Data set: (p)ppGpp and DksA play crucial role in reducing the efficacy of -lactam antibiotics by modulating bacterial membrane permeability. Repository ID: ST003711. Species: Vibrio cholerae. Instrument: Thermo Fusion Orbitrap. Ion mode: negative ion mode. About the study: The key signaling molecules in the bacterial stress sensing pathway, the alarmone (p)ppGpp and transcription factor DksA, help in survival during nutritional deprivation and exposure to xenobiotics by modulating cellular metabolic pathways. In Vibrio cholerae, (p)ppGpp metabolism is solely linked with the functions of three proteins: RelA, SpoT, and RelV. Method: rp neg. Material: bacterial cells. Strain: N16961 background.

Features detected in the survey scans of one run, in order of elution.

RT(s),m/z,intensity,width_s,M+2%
194,263.956,4.1e3,35,-
196,91.014,2.0e4,46,-
196,209.834,1.9e4,76,-
196,238.932,1.1e4,51,-
196,511.853,4.6e3,32,-
196,111.009,3.7e3,16,-
196,374.907,3.5e3,58,-
196,393.850,3.4e3,25,-
198,195.811,2.9e4,76,-
198,394.891,1.2e4,78,-
198,125.035,8.5e3,9,-
198,294.954,6.7e3,58,-
198,388.891,6.1e3,55,-
198,365.889,5.1e3,35,-
198,304.915,4.7e3,27,-
198,225.927,4.6e3,30,-
198,170.944,4.5e3,48,-
198,410.813,4.0e3,34,-
198,475.837,2.8e3,23,-
200,219.863,8.1e3,78,-
200,274.141,7.0e3,7,-
200,269.845,6.7e3,80,-
200,443.831,4.7e3,81,-
200,110.025,4.7e3,12,-
200,247.885,4.0e3,14,-
200,188.861,4.0e3,23,-
200,172.098,3.3e3,23,-
200,284.838,3.1e3,35,-
200,363.893,3.1e3,18,-
201,90.993,2.0e4,28,-
201,443.866,9.0e3,65,-
201,359.871,4.2e3,51,-
201,264.935,3.8e3,37,-
201,244.885,3.0e3,19,-
201,174.002,2.6e3,14,-
203,316.875,5.2e3,62,-
203,203.844,4.7e3,58,-
203,369.861,3.8e3,42,-
203,166.833,3.7e3,14,-
203,247.924,3.3e3,14,-
203,159.894,3.1e3,35,-
203,257.955,2.8e3,14,-
203,156.895,2.5e3,28,-
205,213.038,2.6e4,7,-
205,230.028,8.3e3,7,-
205,258.819,5.6e3,78,-
205,124.040,5.3e3,168,-
205,282.841,5.3e3,76,-
205,262.912,4.5e3,69,-
205,85.029,4.1e3,74,-
205,246.965,3.1e3,25,-
205,343.906,2.8e3,30,-
205,377.844,2.6e3,14,-
205,288.937,2.6e3,21,-
205,257.918,2.3e3,16,-
207,257.078,3.4e4,11,-
207,134.865,2.5e4,124,-
207,91.014,1.1e4,41,-
207,325.901,7.6e3,78,-
207,286.908,4.7e3,39,-
207,357.873,4.2e3,65,-
208,307.891,1.5e4,81,-
208,92.008,1.0e4,177,-
208,90.773,6.0e3,18,-
208,367.907,5.9e3,65,-
208,297.901,5.5e3,25,-
208,91.234,5.3e3,25,-
208,128.878,4.5e3,74,-
208,387.876,4.1e3,21,-
208,164.035,3.8e3,34,-
208,433.837,3.4e3,50,-
208,214.893,3.4e3,67,-
208,185.118,3.3e3,57,-
208,92.010,2.8e3,16,-
208,151.040,2.4e3,18,-
208,374.925,2.4e3,12,-
210,384.936,9.6e3,69,-
210,361.872,4.5e3,80,-
210,155.071,3.1e3,16,-
210,314.852,3.0e3,18,-
210,165.929,2.7e3,12,-
212,175.959,7.8e3,138,-
212,370.886,6.2e3,60,-
212,700.078,5.6e3,35,-
212,192.959,4.2e3,25,-
212,173.118,4.0e3,71,-
212,514.894,3.6e3,30,-
212,320.059,3.5e3,7,-
214,117.929,2.9e4,21,-
214,367.062,2.7e4,9,-
214,418.059,1.6e4,7,-
214,340.043,1.1e4,7,-
214,177.040,5.2e3,88,-
214,91.235,4.4e3,16,-
214,362.941,4.3e3,96,-
214,240.929,4.0e3,51,-
214,105.936,3.0e3,16,-
214,102.028,2.7e3,14,-
214,530.866,2.3e3,25,-
215,90.995,1.2e4,23,-
215,378.919,1.1e4,55,-
215,259.934,9.6e3,67,-
215,664.269,7.5e3,11,-
215,320.904,6.5e3,69,-
215,460.856,4.9e3,25,-
215,281.854,3.9e3,9,-
215,165.894,3.5e3,23,-
215,168.887,3.4e3,14,-
215,169.087,3.0e3,28,-
215,505.819,2.7e3,16,-
217,221.843,3.4e4,81,-
217,263.044,2.5e4,7,-
217,136.863,1.1e4,39,-
217,161.850,8.1e3,67,-
217,327.921,6.2e3,50,-
217,392.868,5.4e3,78,-
217,157.863,4.8e3,76,-
217,146.934,4.4e3,170,-
217,177.845,3.9e3,16,-
217,257.919,3.5e3,18,-
217,401.852,3.4e3,21,-
219,326.904,1.6e4,81,-
219,310.931,1.3e4,55,-
219,533.174,9.5e3,7,-
219,279.857,6.9e3,25,-
219,401.926,6.7e3,35,-
219,343.894,6.5e3,53,-
219,174.002,4.9e3,18,-
219,255.922,4.3e3,57,-
219,520.911,3.9e3,34,-
221,134.047,3.3e4,19,-
221,267.848,3.3e4,81,-
221,316.948,2.3e4,78,-
221,90.993,1.7e4,23,-
221,265.951,1.1e4,78,-
221,229.937,6.4e3,170,-
221,306.919,6.1e3,48,-
221,395.909,5.5e3,28,-
221,327.859,5.3e3,80,-
221,169.834,4.6e3,50,-
221,365.849,4.2e3,9,-
221,118.932,3.4e3,19,-
221,462.879,3.3e3,14,-
221,246.865,3.2e3,16,-
223,188.933,9.5e3,173,-
223,126.881,6.1e3,67,-
223,153.900,5.1e3,73,-
223,231.944,5.1e3,74,-
223,300.902,4.5e3,11,-
223,368.890,3.0e3,12,-
223,201.802,3.0e3,11,-
223,223.902,2.8e3,35,-
224,394.066,2.7e4,7,-
224,197.963,1.2e4,60,-
224,376.067,1.0e4,7,-
224,167.837,5.9e3,64,-
224,253.827,5.4e3,74,-
224,208.937,5.0e3,41,-
224,193.035,4.5e3,149,-
224,141.019,4.0e3,37,-
224,190.888,2.9e3,21,-
224,159.986,2.6e3,18,-
224,359.871,2.3e3,12,-
226,127.040,3.0e4,7,-
226,289.973,2.6e4,7,-
226,230.028,2.1e4,7,-
226,170.871,1.4e4,80,-
226,91.013,1.0e4,34,-
226,163.040,9.6e3,11,-
226,141.868,9.5e3,46,-
226,168.836,8.9e3,18,-
226,185.866,8.7e3,46,-
226,99.045,8.2e3,64,-
226,143.865,6.5e3,19,-
226,158.847,6.4e3,74,-
226,452.923,6.4e3,34,-
226,148.950,6.1e3,145,-
226,211.918,5.3e3,27,-
226,181.917,4.8e3,96,-
226,387.115,4.1e3,46,-
226,197.852,4.0e3,14,-
226,159.007,3.8e3,18,-
226,186.934,3.5e3,16,-
226,186.929,2.7e3,11,-
228,258.916,2.3e4,81,-
228,535.618,1.6e4,9,-
228,191.855,1.1e4,65,-
228,662.217,1.0e4,7,-
228,333.938,1.0e4,55,-
228,411.881,7.0e3,67,-
228,172.830,6.4e3,14,-
228,199.887,5.8e3,57,-
228,94.925,5.3e3,71,-
228,195.855,4.9e3,11,-
228,243.956,4.6e3,94,-
228,469.913,4.3e3,46,-
228,304.914,4.3e3,11,-
228,324.943,4.1e3,11,-
228,233.947,3.8e3,48,-
228,228.963,3.4e3,16,-
228,174.829,3.2e3,11,-
228,263.956,3.2e3,23,-
230,242.944,3.3e4,124,-
230,191.946,2.8e4,147,-
230,689.088,1.2e4,21,-
230,185.046,1.1e4,11,-
230,157.012,1.1e4,55,-
230,90.996,9.9e3,41,-
230,223.840,7.5e3,81,-
230,238.109,5.9e3,23,-
230,178.087,5.5e3,30,-
230,141.056,5.2e3,50,-
230,266.851,3.8e3,14,-
230,226.995,3.4e3,18,-
230,751.138,3.4e3,18,-
231,551.083,1.1e4,16,-
231,170.944,4.7e3,21,-
231,179.035,4.5e3,46,-
233,471.036,1.5e4,5,-
233,357.106,1.0e4,9,-
235,68.996,5.4e3,11,-
238,412.042,2.8e4,7,-
238,398.054,1.8e4,7,-
238,366.046,1.7e4,7,-
238,428.015,1.3e4,7,-
238,342.040,1.2e4,7,-
238,396.065,1.2e4,7,-
238,351.068,6.0e3,14,-
240,664.268,3.3e4,11,-
240,448.989,1.2e4,7,-
242,604.163,1.9e4,14,-
242,900.157,1.5e4,14,-
242,465.040,1.3e4,12,-
242,227.894,1.2e4,87,-
242,185.866,1.1e4,62,-
242,136.863,8.3e3,9,-
242,91.235,8.3e3,12,-
242,90.773,8.2e3,27,-
242,630.118,5.0e3,12,-
242,449.575,4.6e3,11,-
242,240.903,2.9e3,9,-
244,205.840,3.2e4,21,-
244,229.874,2.2e4,158,-
244,146.923,1.9e4,168,-
244,127.015,1.8e4,466,-
244,195.811,1.7e4,27,-
244,332.147,1.6e4,12,-
244,236.930,1.5e4,94,-
244,185.045,1.0e4,7,-
244,119.907,6.3e3,50,-
244,164.947,5.8e3,41,-
244,931.087,5.8e3,12,-
244,327.859,5.4e3,88,-
244,253.827,5.2e3,27,-
244,325.901,5.1e3,18,-
244,208.933,5.0e3,23,-
244,292.909,4.8e3,69,-
244,324.943,4.3e3,21,-
244,614.652,4.2e3,14,-
246,303.914,2.5e4,131,-
246,197.902,1.4e4,23,-
246,209.834,1.2e4,18,-
246,187.874,9.0e3,14,-
246,127.870,7.9e3,25,-
246,159.879,6.7e3,37,-
246,223.840,6.7e3,27,-
246,184.916,6.4e3,110,-
246,187.109,6.1e3,12,-
246,91.235,6.0e3,11,-
246,269.845,6.0e3,39,-
246,168.949,4.8e3,12,-
246,232.859,4.7e3,18,-
246,149.024,4.0e3,92,-
246,199.899,4.0e3,27,-
246,297.901,3.5e3,11,-
246,492.805,3.5e3,12,-
246,94.995,3.3e3,39,-
246,186.934,3.2e3,14,-
246,186.929,2.7e3,9,-
247,115.921,3.6e4,81,-
247,191.946,2.8e4,30,-
247,662.217,2.4e4,11,-
247,275.880,2.1e4,114,-
247,371.901,2.0e4,27,-
247,228.960,2.0e4,172,-
247,312.095,1.7e4,9,-
247,466.087,1.4e4,7,-
247,208.936,7.0e3,12,-
247,163.897,6.3e3,58,-
247,323.900,5.9e3,32,-
247,302.899,5.1e3,16,-
247,320.904,4.7e3,92,-
247,323.909,4.5e3,18,-
247,488.829,4.3e3,18,-
247,88.012,4.2e3,41,-
247,263.856,4.1e3,9,-
247,469.913,3.8e3,16,-
247,167.837,3.5e3,19,-
247,238.109,3.4e3,16,-
247,309.856,3.2e3,18,-
249,374.087,3.2e4,7,-
249,221.843,3.2e4,114,-
249,231.045,2.3e4,7,-
249,257.914,2.1e4,96,-
249,134.866,1.6e4,19,-
249,179.936,1.3e4,19,-
249,307.856,1.2e4,58,-
249,502.632,1.1e4,7,-
249,219.863,6.1e3,81,-
249,277.877,6.1e3,191,-
249,424.818,5.7e3,16,-
249,163.847,5.6e3,19,-
249,237.930,5.5e3,25,-
249,511.853,4.4e3,18,-
249,396.891,4.2e3,16,-
249,307.896,3.7e3,21,-
249,262.912,3.7e3,18,-
249,90.774,3.3e3,18,-
251,90.993,2.0e4,16,-
251,232.932,1.2e4,76,-
251,289.886,7.2e3,97,-
251,420.841,6.8e3,18,-
251,275.919,6.4e3,90,-
251,231.944,5.7e3,21,-
251,245.895,5.2e3,19,-
251,199.887,5.0e3,35,-
251,416.847,4.6e3,21,-
251,242.888,4.6e3,23,-
251,220.845,4.5e3,16,-
251,324.881,4.4e3,18,-
251,95.025,2.9e3,18,-
253,207.837,3.3e4,19,-
253,217.866,2.7e4,27,-
253,252.916,2.6e4,88,-
253,560.145,2.5e4,7,-
253,127.040,2.4e4,7,-
253,135.902,1.1e4,67,-
253,256.893,7.3e3,19,-
253,114.019,5.5e3,19,-
253,365.884,5.3e3,51,-
253,181.917,5.3e3,18,-
253,367.907,4.5e3,19,-
253,189.871,4.0e3,27,-
253,146.983,2.9e3,19,-
254,116.035,3.0e4,99,-
254,259.816,2.2e4,27,-
254,462.067,2.1e4,11,-
254,599.647,1.9e4,9,-
254,197.890,1.4e4,246,-
254,243.899,1.3e4,23,-
254,615.614,7.9e3,9,-
254,384.862,6.7e3,18,-
254,248.922,6.6e3,80,-
254,349.027,6.5e3,14,-
254,207.976,6.0e3,108,-
254,128.878,4.9e3,25,-
254,417.101,4.6e3,25,-
254,302.136,4.5e3,7,-
254,196.944,4.0e3,21,-
254,339.992,3.6e3,14,-
254,300.902,3.5e3,18,-
254,111.009,3.1e3,46,-
256,354.106,3.1e4,12,-
256,233.931,2.6e4,114,-
256,197.808,1.8e4,27,-
256,307.891,1.1e4,167,-
256,400.111,1.0e4,14,-
256,126.881,7.6e3,271,-
256,241.899,7.3e3,25,-
256,446.906,7.3e3,18,-
256,161.850,5.8e3,16,-
256,238.937,5.4e3,229,-
256,320.864,3.8e3,55,-
258,192.053,1.4e4,5,-
258,343.199,8.7e3,9,-
258,791.259,6.4e3,7,-
258,256.822,5.4e3,21,-
258,373.173,4.6e3,19,-
258,190.037,3.4e3,16,-
258,507.876,3.2e3,16,-
260,633.110,2.3e4,9,-
260,628.637,2.1e4,5,-
260,190.018,1.9e4,9,-
260,315.833,1.8e4,64,-
260,607.643,1.8e4,9,-
260,442.053,1.7e4,21,-
260,614.638,1.5e4,9,-
260,91.014,1.4e4,19,-
260,621.122,1.3e4,9,-
260,317.831,1.3e4,76,-
260,649.144,9.7e3,7,-
260,644.101,8.3e3,5,-
260,112.040,6.2e3,35,-
260,468.508,5.2e3,21,-
260,387.115,4.7e3,21,-
260,177.040,3.7e3,28,-
260,166.833,3.5e3,27,-
260,101.934,3.1e3,14,-
262,216.877,1.4e4,27,-
262,226.909,7.7e3,42,-
